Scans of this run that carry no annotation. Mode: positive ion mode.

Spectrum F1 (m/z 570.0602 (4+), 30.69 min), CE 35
(446.129 5%)
(521.460 9%)
(537.374 25%)
(552.446 6%)
(557.076 7%)
(558.598 8%)
(560.982 9%)
(597.338 42%)
(635.154 37%)
(673.266 24%)
(709.833 7%)
(716.247 100%)
(1864.202 8%)
(1953.295 7%)

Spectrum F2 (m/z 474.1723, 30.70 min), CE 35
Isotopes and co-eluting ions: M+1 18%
(327.162 100%)
(345.134 24%)
(345.808 1%)
(376.180 1%)
(384.260 2%)
(386.663 3%)
(415.767 1%)
(428.180 1%)
(430.281 2%)
(438.522 2%)
(456.214 24%)
(462.676 5%)
(465.726 3%)

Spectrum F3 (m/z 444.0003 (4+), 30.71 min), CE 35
(223.359 36%)
(316.466 24%)
(422.548 20%)
(425.159 23%)
(478.603 16%)
(498.516 32%)
(549.209 29%)
(553.776 17%)
(560.477 19%)
(563.001 37%)
(572.158 63%)
(656.106 20%)
(665.099 100%)
(666.108 20%)

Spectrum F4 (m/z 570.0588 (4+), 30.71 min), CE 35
(446.191 9%)
(521.419 8%)
(537.285 25%)
(552.475 8%)
(557.073 9%)
(561.739 12%)
(597.391 37%)
(598.042 9%)
(634.893 26%)
(635.605 12%)
(673.211 50%)
(715.599 7%)
(716.200 100%)
(1981.840 8%)

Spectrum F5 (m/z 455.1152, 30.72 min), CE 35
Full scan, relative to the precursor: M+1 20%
(293.087 100%)
(294.092 7%)
(335.274 6%)
(359.146 3%)
(364.396 2%)
(410.282 3%)
(420.325 2%)
(436.455 2%)
(437.142 4%)
(439.092 7%)
(442.278 8%)
(445.667 16%)
(446.447 4%)
(447.352 9%)

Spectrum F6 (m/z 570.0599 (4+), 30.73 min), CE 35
(446.334 9%)
(521.461 11%)
(537.524 12%)
(555.643 9%)
(558.969 16%)
(559.901 16%)
(561.783 8%)
(597.297 34%)
(635.095 67%)
(672.902 27%)
(715.946 100%)
(716.784 13%)
(1954.067 10%)
(1996.322 38%)

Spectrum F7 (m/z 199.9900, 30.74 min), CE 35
(126.005 1%)
(154.092 9%)
(158.835 100%)
(182.076 5%)

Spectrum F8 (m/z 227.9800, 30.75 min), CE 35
(186.902 100%)
(192.054 1%)
(200.004 1%)
(204.808 2%)
(207.152 1%)
(209.225 2%)
(210.061 3%)
(211.126 3%)
(219.090 1%)

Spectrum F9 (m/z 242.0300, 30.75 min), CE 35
(159.182 1%)
(200.779 100%)
(212.211 3%)
(214.146 6%)
(218.146 2%)
(219.224 1%)
(222.917 4%)
(224.070 11%)
(225.261 1%)

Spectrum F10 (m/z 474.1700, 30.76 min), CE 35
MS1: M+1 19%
(327.249 100%)
(345.216 22%)
(384.273 1%)
(428.293 3%)
(430.366 2%)
(437.849 3%)
(453.300 2%)
(455.178 1%)
(456.288 26%)
(460.497 4%)
(462.725 2%)
(463.666 2%)
(464.712 4%)
(466.987 2%)

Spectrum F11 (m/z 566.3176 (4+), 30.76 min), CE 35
(526.446 10%)
(550.844 12%)
(553.028 5%)
(553.701 5%)
(555.055 6%)
(555.736 7%)
(557.966 10%)
(583.045 16%)
(620.695 16%)
(658.521 10%)
(659.177 5%)
(695.759 7%)
(701.820 100%)
(1993.385 13%)

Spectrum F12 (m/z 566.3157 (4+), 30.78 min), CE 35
(526.618 13%)
(551.103 5%)
(553.615 5%)
(555.267 10%)
(557.904 4%)
(583.073 17%)
(620.897 23%)
(658.632 16%)
(659.313 5%)
(695.575 5%)
(701.856 100%)
(1965.623 5%)
(1966.732 5%)
(1996.730 8%)

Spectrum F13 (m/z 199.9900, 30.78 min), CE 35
(83.982 1%)
(154.103 9%)
(158.935 100%)
(164.155 2%)
(182.161 7%)
(183.056 1%)

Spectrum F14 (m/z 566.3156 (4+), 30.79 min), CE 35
(526.529 11%)
(549.811 5%)
(550.895 10%)
(553.404 8%)
(554.624 8%)
(555.308 6%)
(557.812 5%)
(582.913 16%)
(620.776 24%)
(658.596 19%)
(695.855 6%)
(701.819 100%)
(711.200 5%)
(1917.175 5%)

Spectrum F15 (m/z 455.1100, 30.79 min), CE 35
(293.178 100%)
(294.209 8%)
(366.275 4%)
(366.912 9%)
(409.320 6%)
(416.071 3%)
(426.316 5%)
(427.172 3%)
(431.308 11%)
(436.067 4%)
(437.016 12%)
(443.091 4%)
(444.050 5%)
(446.474 8%)

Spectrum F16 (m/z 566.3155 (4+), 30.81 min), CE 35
(526.662 8%)
(550.118 4%)
(551.065 5%)
(553.522 4%)
(554.983 7%)
(557.932 7%)
(583.047 18%)
(620.835 15%)
(658.594 16%)
(659.231 6%)
(695.696 7%)
(701.821 100%)
(1926.363 9%)
(1999.566 6%)

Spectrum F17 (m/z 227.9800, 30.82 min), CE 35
(186.905 100%)
(200.181 3%)
(204.823 1%)
(209.257 3%)
(210.058 7%)
(211.086 4%)

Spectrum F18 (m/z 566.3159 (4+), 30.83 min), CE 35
(431.856 4%)
(526.659 6%)
(550.847 5%)
(551.791 3%)
(553.484 6%)
(555.717 4%)
(557.432 4%)
(558.142 7%)
(583.077 15%)
(620.783 15%)
(658.696 18%)
(695.872 3%)
(701.297 6%)
(701.936 100%)

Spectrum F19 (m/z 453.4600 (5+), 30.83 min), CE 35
(380.412 19%)
(412.777 38%)
(430.595 19%)
(436.816 17%)
(437.445 56%)
(440.891 18%)
(443.043 16%)
(517.387 18%)
(522.101 35%)
(526.550 60%)
(550.062 100%)
(583.123 25%)
(1911.197 18%)
(1979.686 50%)

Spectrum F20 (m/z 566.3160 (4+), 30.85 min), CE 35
(431.852 8%)
(526.636 7%)
(550.841 9%)
(553.206 6%)
(554.169 4%)
(555.220 8%)
(583.010 17%)
(620.688 17%)
(647.173 5%)
(658.749 22%)
(674.102 4%)
(695.895 7%)
(701.705 100%)
(1988.019 5%)

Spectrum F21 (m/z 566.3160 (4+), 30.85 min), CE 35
(431.943 4%)
(526.467 6%)
(553.697 4%)
(555.465 8%)
(557.887 5%)
(583.087 17%)
(620.674 13%)
(621.351 6%)
(647.086 4%)
(658.696 16%)
(659.304 5%)
(695.886 4%)
(701.860 100%)
(1995.354 5%)

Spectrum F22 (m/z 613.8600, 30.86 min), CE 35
(574.300 24%)
(577.550 25%)
(587.026 38%)
(589.913 24%)
(592.311 63%)
(593.148 31%)
(595.116 46%)
(597.039 68%)
(598.104 27%)
(599.981 79%)
(601.176 100%)
(603.397 92%)
(604.046 47%)
(604.877 34%)

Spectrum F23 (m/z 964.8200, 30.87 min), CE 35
(531.466 6%)
(623.041 36%)
(875.344 8%)
(911.084 24%)
(930.570 14%)
(934.302 7%)
(935.478 18%)
(938.333 100%)
(940.345 87%)
(945.924 21%)
(948.530 28%)
(950.357 26%)
(951.162 42%)
(952.164 6%)

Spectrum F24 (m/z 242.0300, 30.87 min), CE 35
(121.007 3%)
(152.096 2%)
(172.918 4%)
(183.052 2%)
(187.991 2%)
(194.936 2%)
(199.057 2%)
(200.871 100%)
(206.035 2%)
(211.815 4%)
(213.978 12%)
(223.031 2%)
(224.124 11%)
(225.040 8%)

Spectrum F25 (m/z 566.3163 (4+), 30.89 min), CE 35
(431.619 5%)
(526.611 6%)
(543.572 5%)
(549.939 5%)
(550.889 10%)
(553.259 8%)
(554.667 7%)
(556.484 5%)
(583.027 19%)
(620.718 17%)
(658.602 18%)
(673.606 5%)
(695.809 8%)
(701.716 100%)

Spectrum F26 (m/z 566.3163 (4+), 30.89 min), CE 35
(431.712 6%)
(526.747 6%)
(533.924 5%)
(549.345 5%)
(550.549 8%)
(555.239 5%)
(557.701 15%)
(583.146 25%)
(620.829 22%)
(659.108 13%)
(695.711 5%)
(701.852 100%)
(1987.846 11%)
(1999.376 5%)

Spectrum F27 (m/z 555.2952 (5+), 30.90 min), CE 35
(444.447 13%)
(487.271 18%)
(541.627 28%)
(543.555 22%)
(582.973 15%)
(657.680 100%)
(658.543 15%)
(666.409 15%)
(689.477 16%)
(695.901 14%)
(717.690 24%)
(1944.857 19%)
(1974.528 13%)
(1999.774 23%)

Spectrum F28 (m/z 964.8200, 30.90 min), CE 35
(669.388 9%)
(690.424 6%)
(718.385 26%)
(866.388 11%)
(871.190 16%)
(910.518 11%)
(920.699 23%)
(941.011 54%)
(946.369 54%)
(948.682 11%)
(951.278 100%)
(955.316 8%)

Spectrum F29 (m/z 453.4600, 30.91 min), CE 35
(404.167 5%)
(412.773 100%)
(423.890 8%)
(424.707 6%)
(426.234 12%)
(430.464 16%)
(432.704 21%)
(433.462 4%)
(435.002 14%)
(437.345 95%)
(440.735 51%)
(441.475 13%)
(443.039 26%)
(444.269 11%)

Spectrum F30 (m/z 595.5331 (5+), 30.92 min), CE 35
(546.765 39%)
(552.753 100%)
(575.148 20%)
(578.507 13%)
(579.393 11%)
(581.709 37%)
(585.155 39%)
(586.377 14%)
(695.038 15%)
(699.514 12%)
(743.831 10%)
(749.715 13%)
(1991.972 14%)
(1994.224 23%)

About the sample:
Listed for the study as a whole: food metagenome, blank sample
MS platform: LTQ-FT (Thermo Fisher Scientific)
Sample: organism: food metagenome; food: Bread
Project: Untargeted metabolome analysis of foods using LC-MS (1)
